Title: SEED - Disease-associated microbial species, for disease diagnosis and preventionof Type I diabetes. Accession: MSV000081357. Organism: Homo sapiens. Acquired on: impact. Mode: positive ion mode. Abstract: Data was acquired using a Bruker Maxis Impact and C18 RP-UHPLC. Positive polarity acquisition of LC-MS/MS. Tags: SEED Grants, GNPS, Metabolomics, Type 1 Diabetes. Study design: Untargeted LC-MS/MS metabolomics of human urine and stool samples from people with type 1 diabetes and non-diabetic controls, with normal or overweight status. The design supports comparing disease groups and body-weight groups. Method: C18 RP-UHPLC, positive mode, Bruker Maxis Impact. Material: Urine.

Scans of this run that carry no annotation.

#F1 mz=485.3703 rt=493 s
485.3700|100
483.4001|6
482.2949|4
482.4111|2
483.3128|1
443.3252|1
465.4150|1
465.3454|1

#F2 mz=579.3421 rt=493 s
263.0010|100
180.9935|45
235.0050|33
244.9898|18
319.0638|13
237.0571|9
199.0049|9
216.9933|8
264.0034|8
152.9980|8
219.0090|8
162.9830|7
449.2022|7
393.1410|5
291.0682|4
375.1277|4
275.0729|4
281.0117|3
236.0087|3

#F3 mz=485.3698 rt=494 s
485.3694|100
483.3989|6
482.2919|3
483.2953|2
482.4165|1
465.4134|1
162.0311|1
464.3942|1
443.3241|1
109.1028|1

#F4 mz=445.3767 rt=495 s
443.3398|100
165.0939|66
149.1003|18
442.3295|15
191.1107|13
205.1299|10
389.1757|10
177.0950|9
315.1022|9
427.3674|9
166.0976|8
231.1430|8
135.0808|7
163.1170|7
442.3688|6
157.0106|5
203.1095|5
175.1166|5
119.0864|5
149.1355|5
185.0099|5
289.2231|4
109.1027|4
219.1425|4
151.0770|4
97.1061|4
301.2247|4
145.1065|4
81.0711|4

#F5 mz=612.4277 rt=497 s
612.4283|100
609.4204|5
609.9236|3
610.4278|2
269.1427|2
315.1020|1
539.2536|1
561.2558|1
389.1786|1
609.8598|1
117.0918|1
259.0403|1
609.5208|1
610.4999|1
175.1372|1
233.1756|1

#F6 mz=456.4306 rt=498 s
456.4285|100
95.0882|65
165.0927|55
81.0707|49
454.4077|47
453.3508|41
119.0877|40
161.1379|37
454.3344|35
243.2148|34
428.4087|33
121.1051|33
369.3566|32
454.3716|32
207.2146|31
107.0869|31
147.1192|30

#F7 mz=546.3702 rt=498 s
546.3683|100
337.1117|24
543.3970|18
544.4838|11
544.3986|10
544.4412|9
338.1137|7
158.1208|6
101.0596|6
279.1287|3
81.0715|3
543.8830|3
516.8629|3
506.3047|3
190.1153|3
313.2142|3
493.2521|3
501.3718|3

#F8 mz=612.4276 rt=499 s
612.4282|100
609.4209|2
609.3569|1
609.9212|1
610.4191|1
315.1067|1
269.1416|1
117.0935|1
610.3574|1
179.0724|1

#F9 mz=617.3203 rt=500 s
617.3192|100
315.1031|32
269.1407|24
613.9321|22
540.0167|19
614.4401|18
179.0712|15
259.0404|15
389.1783|14
615.4619|13
561.2552|12
331.0993|9
558.0301|8
333.1159|7
477.9996|7
543.2426|7
275.0337|6
167.0704|6
177.0323|5
613.4351|5
476.0060|5
487.1817|5
393.9785|4
316.1078|4
270.1440|4
455.9990|4
515.2496|3
351.1506|3
415.9779|3
413.9854|3
317.1821|3
562.2595|2
337.1111|2
195.0651|2
544.2494|2
559.4318|2

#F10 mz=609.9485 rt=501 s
607.4262|100
608.4322|54
117.0926|40
283.2688|25
606.4089|24
389.2623|24
606.9133|23
209.0631|23
606.4420|21
175.1352|20
447.3052|19
186.1269|15
180.9947|14
233.1817|14
313.2081|14
505.3457|14
607.9141|14
417.2461|11
563.3902|11
337.1066|11
331.2161|9

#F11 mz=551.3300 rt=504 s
551.3306|100
477.2558|11
449.2596|8
549.3155|7
495.2672|5
451.2753|5
549.3893|3
450.2650|3
331.2224|3
478.2592|2
421.1914|2
548.3804|2
261.1145|2
452.2776|1
496.2735|1
548.4581|1
393.1996|1
493.2488|1
391.1794|1
384.2158|1
313.2109|1
449.2005|1
422.1937|1
519.3134|1
321.1739|1

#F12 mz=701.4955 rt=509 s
701.4960|100
306.2826|12
699.4824|6
698.4737|3
184.0776|3
261.1094|2
365.1473|2
698.4025|2
699.3954|2
307.2889|2
337.1078|2
327.2283|2
699.5934|1
467.3119|1
697.9623|1
226.9571|1
117.0926|1
698.9893|1
496.3330|1
311.2907|1
553.3878|1
180.1061|1
625.3647|1
438.2976|1
525.3725|1
699.9124|1
401.2796|1

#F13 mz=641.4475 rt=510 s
641.4479|100
639.4394|3
305.1656|2
638.4218|2
117.0927|1
337.1136|1
325.2053|1
638.9395|1
447.3005|1
639.9411|1
389.2537|1

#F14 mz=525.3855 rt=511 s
525.3865|100
523.3710|54
522.4410|11
523.4459|8
211.0982|7
313.2819|5
522.3614|4
267.1256|2
522.6152|2

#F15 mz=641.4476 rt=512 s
641.4484|100
305.1627|2
639.4389|1
638.4337|1
337.1108|1
117.0913|1
175.1381|1
325.2047|1
389.2620|1

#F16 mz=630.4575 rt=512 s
627.4460|100
117.0925|55
628.4605|47
175.1354|41
447.3008|37
563.3825|34
630.4653|33
327.2362|33
389.2575|33
313.2028|32
505.3405|27
627.9366|26
99.0826|19
621.4213|18
233.1779|18
331.2184|17
485.3503|15
157.1236|11
626.9293|11
319.2244|11
506.3480|11
261.1100|10
157.1084|9
448.3057|9
545.3724|9
628.3579|9
188.1076|9

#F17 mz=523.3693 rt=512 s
523.3705|100
521.3542|66
211.0953|11
209.0827|7
520.3790|6
297.2074|6
313.2802|6
267.1239|4
265.1091|3
520.4576|3
520.2678|2
142.0284|2
309.2842|2

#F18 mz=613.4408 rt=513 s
613.4423|100
611.4204|45
611.9175|24
610.4209|8
545.3491|8
610.3415|6
317.1783|5
561.3743|5
328.2365|4
610.5299|4
561.8776|3
611.7464|3
465.3317|3
427.3661|3
610.7177|2
546.3580|2
610.9081|2
327.2398|2
609.9253|2
233.0815|2
335.2180|2
610.8620|2
487.3625|2
109.1042|2

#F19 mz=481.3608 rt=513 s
481.3587|100
478.4129|15
479.4146|8
479.3422|7
478.3475|6
479.3844|6
85.0310|3
97.1042|2

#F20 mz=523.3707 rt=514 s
523.3707|100
521.3519|29
211.0974|7
267.1278|3
313.2807|3
209.0795|3
520.3768|3
520.4258|2
297.2165|2
95.0875|2
506.4364|1
314.2829|1
309.2812|1

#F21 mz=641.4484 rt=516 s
641.4489|100
639.4471|1
305.1631|1
117.0928|1
638.4285|1
447.3035|1
175.1359|1

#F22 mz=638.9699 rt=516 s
637.4442|100
447.2989|82
117.0923|76
635.4393|75
389.2577|71
505.3436|66
175.1369|58
325.2010|45
337.1129|44
571.4094|39
635.5083|37
157.1062|36
621.4244|36
563.3835|35
636.4126|35
636.4705|35
305.1626|32
233.1790|31
506.3490|29
331.2166|29
635.9352|29
313.2046|28
115.0768|28
564.3881|25
371.2458|23

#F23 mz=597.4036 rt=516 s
597.4013|100
261.1343|12
574.3972|7
595.4510|5
595.4063|4
574.9009|4
594.4138|2
575.3965|2
545.8781|2
595.5159|2
428.2329|1
595.3304|1
165.0924|1
447.3010|1
262.1409|1
594.5027|1
577.3868|1
172.1380|1
445.2905|1
594.5738|1
137.1310|1
594.3375|1
595.2873|1
575.9063|1
87.0465|1
545.3839|1

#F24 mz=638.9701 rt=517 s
637.4515|100
447.3027|62
175.1345|53
305.1628|51
571.4084|47
621.4296|47
325.2029|45
635.5012|45
505.3405|44
117.0927|43
635.4258|41
635.4578|40
636.4310|39
563.3939|37
337.1108|35
331.2139|32
157.1075|32
389.2558|31
636.5089|30
233.1795|28
313.2023|27
255.1648|24
564.3931|22
448.3050|21
303.1504|20

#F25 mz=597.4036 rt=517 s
597.4033|100
261.1360|10
595.3925|8
574.4020|7
595.4597|5
574.9015|5
594.4023|3
594.4910|2
167.0700|2
543.3921|2
595.3071|1
327.2304|1
543.7313|1
261.0901|1
563.4009|1
545.3671|1
575.4058|1
85.0725|1
428.2409|1
133.1050|1

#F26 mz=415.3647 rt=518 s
151.0777|100
191.1097|21
152.0813|11
413.3313|11
255.2133|7
121.1032|5
177.0939|5
161.1359|4
145.1014|4
205.1230|4
273.2285|4
105.0714|4
95.0856|4
123.0814|3
107.0907|3

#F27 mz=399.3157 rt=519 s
399.3165|100
109.1020|15
396.4638|13
397.3349|13
397.4651|9
397.2943|5
81.0726|5

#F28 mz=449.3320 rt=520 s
449.3313|100
446.4026|9
447.3037|9
447.4066|7
446.3046|5
187.1499|4
446.4470|4
447.2416|4

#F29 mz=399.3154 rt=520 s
399.3163|100
109.1019|26
396.4640|10
397.3371|8
397.2978|5
261.1158|4
148.1213|4
397.4673|4

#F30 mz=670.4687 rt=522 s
670.4697|100
667.5281|4
668.5281|3
667.4673|3
668.4630|2
667.3907|2
175.1357|1
668.3931|1
640.9399|1
117.0938|1
365.1414|1
485.3554|1
667.9071|1
667.9622|1
668.9319|1
666.9518|1
668.2440|1
371.2469|1
429.2995|1
668.6520|1

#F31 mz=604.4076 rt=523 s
604.4115|100
365.1424|16
601.4379|11
602.4460|8
601.3864|4
101.0612|4
261.1125|4
366.1528|4
601.8752|2
602.3792|2
165.0919|2
90.9760|2
428.2438|1
223.8354|1
135.1154|1

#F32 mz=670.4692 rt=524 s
670.4693|100
667.5223|2
668.4605|1
667.4570|1
668.5183|1
175.1368|1
668.4080|1
389.2579|1

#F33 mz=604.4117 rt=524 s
604.4106|100
365.1445|15
601.4110|10
601.4700|9
602.4156|7
261.1138|7
602.4648|7
601.3533|6
428.2371|4
602.9033|3
121.1013|3
601.9208|3
366.1394|3
601.8817|3
602.5647|2
90.9775|2
551.2867|2
601.7414|2
171.1180|2
601.0651|2
600.4575|2

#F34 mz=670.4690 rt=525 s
670.4691|100
667.5242|1
447.3036|1
117.0914|1
505.3396|1
667.4513|1
175.1348|1
389.2571|1

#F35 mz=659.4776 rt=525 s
657.5020|100
117.0930|60
447.3014|47
659.4799|47
389.2561|43
305.1613|43
505.3422|37
175.1360|35
563.3889|31
656.4564|27
621.4316|26
313.2050|19
233.1783|16
331.2159|16
487.3304|15
115.0783|15
656.9536|15
448.3085|14
255.1634|14
390.2690|13
157.1250|13
622.4325|13
657.3925|12
157.1086|11
371.2473|11
626.4254|11
503.3309|10
626.9272|10
306.1656|9
655.9350|9
337.1105|9
387.2431|9
186.1295|8

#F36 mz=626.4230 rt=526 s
626.4239|100
623.0434|61
624.0464|17
541.0168|6
603.4204|5
603.9207|3
559.0280|3
623.4140|3
540.0182|2
622.0327|2
623.4570|2
623.5015|2

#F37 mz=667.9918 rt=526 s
665.4388|100
117.0933|78
665.5006|66
175.1362|56
666.4447|56
447.3010|53
524.5159|52
389.2572|45
664.4586|37
505.3446|34
233.1796|32
186.1287|29
563.3883|29
365.1406|25
313.2003|24
157.1060|22
621.4312|21
564.3912|20
622.4305|19

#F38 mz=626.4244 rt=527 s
626.4246|100
623.0427|55
624.0435|11
603.4212|6
541.0208|5
603.9181|4
623.4177|2
623.3716|2
604.4171|2
559.0312|2
622.0406|2
479.0045|2
623.5148|2
624.4349|2
540.0146|2

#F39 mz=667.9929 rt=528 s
665.5027|100
447.3007|96
505.3441|95
117.0934|92
665.4421|92
389.2573|81
524.5140|76
175.1354|76
563.3873|69
313.2056|63
621.4236|60
666.4550|55
664.4733|48
233.1792|37
157.1076|37
506.3472|35
371.2482|34
622.4372|34

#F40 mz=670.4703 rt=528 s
670.4699|100
447.2997|1
505.3451|1
407.2125|1
117.0927|1
